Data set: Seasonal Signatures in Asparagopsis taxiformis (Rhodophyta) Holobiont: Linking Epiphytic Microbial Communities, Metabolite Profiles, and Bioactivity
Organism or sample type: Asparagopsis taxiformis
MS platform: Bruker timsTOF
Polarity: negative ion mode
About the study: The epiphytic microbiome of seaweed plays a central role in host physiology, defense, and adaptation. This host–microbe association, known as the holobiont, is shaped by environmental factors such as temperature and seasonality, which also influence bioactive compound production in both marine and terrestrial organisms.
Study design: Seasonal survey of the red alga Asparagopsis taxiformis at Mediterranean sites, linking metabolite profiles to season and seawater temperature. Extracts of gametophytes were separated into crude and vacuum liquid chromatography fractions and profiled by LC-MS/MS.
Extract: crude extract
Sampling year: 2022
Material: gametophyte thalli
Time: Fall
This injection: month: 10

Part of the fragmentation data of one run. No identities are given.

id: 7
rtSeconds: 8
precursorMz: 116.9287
ions:
  - [116.928, 100]

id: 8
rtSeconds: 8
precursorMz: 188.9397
ions:
  - [126.905, 100]

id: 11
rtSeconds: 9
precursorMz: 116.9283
ions:
  - [116.929, 100]

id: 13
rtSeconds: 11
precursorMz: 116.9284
ions:
  - [116.929, 100]

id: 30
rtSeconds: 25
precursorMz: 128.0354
ions:
  - [126.905, 100]
  - [128.036, 6]

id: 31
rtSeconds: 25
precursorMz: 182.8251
ions:
  - [182.825, 100]

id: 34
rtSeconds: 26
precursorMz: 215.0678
ions:
  - [135.031, 55]
  - [153.067, 100]

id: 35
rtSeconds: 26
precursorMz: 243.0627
ions:
  - [127.051, 100]

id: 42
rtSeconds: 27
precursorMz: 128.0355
ions:
  - [126.905, 100]
  - [128.037, 1]

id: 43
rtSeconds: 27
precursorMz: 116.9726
ions:
  - [116.929, 100]

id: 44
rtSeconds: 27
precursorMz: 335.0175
ions:
  - [126.905, 100]
  - [136.877, 70]
  - [138.875, 37]
  - [140.872, 42]
  - [184.823, 39]
  - [253.093, 35]

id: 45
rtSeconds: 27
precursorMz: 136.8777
ions:
  - [136.873, 100]

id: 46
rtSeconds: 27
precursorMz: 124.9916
ions:
  - [106.981, 24]
  - [124.991, 100]

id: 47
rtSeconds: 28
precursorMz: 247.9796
ions:
  - [126.905, 100]

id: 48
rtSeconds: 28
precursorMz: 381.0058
ions:
  - [126.905, 100]

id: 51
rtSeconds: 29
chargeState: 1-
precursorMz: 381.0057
ions:
  - [126.905, 100]

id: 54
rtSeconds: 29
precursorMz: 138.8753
ions:
  - [138.875, 100]

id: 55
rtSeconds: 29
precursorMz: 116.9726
ions:
  - [116.073, 100]

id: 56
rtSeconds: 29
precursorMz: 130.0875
ions:
  - [130.088, 100]

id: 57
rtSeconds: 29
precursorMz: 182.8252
ions:
  - [119.048, 42]
  - [124.008, 77]
  - [124.991, 78]
  - [126.905, 100]
  - [128.036, 44]
  - [180.827, 61]
  - [182.826, 64]

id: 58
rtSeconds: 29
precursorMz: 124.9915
ions:
  - [106.980, 34]
  - [124.992, 100]

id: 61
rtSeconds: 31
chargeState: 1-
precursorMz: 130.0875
ions:
  - [130.088, 100]

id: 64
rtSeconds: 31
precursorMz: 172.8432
ions:
  - [128.894, 55]
  - [134.048, 100]
  - [172.844, 71]

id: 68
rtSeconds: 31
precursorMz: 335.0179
ions:
  - [119.038, 20]
  - [126.905, 95]
  - [130.087, 22]
  - [136.878, 30]
  - [138.875, 21]
  - [141.017, 24]
  - [141.617, 20]
  - [164.071, 20]
  - [184.603, 20]
  - [187.111, 16]
  - [198.893, 16]
  - [212.092, 21]
  - [226.945, 18]
  - [253.094, 100]
  - [275.076, 83]
  - [277.007, 36]
  - [298.138, 33]

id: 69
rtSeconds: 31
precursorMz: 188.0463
ions:
  - [126.905, 100]
  - [130.088, 19]

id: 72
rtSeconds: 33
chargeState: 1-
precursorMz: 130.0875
ions:
  - [130.087, 100]

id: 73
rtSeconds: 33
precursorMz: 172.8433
ions:
  - [128.051, 100]
  - [172.843, 100]

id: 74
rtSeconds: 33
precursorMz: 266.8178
ions:
  - [126.905, 100]
  - [266.819, 30]

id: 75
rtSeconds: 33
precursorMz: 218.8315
ions:
  - [126.905, 99]
  - [136.877, 12]
  - [174.841, 100]

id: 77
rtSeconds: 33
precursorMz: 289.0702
ions:
  - [128.036, 100]
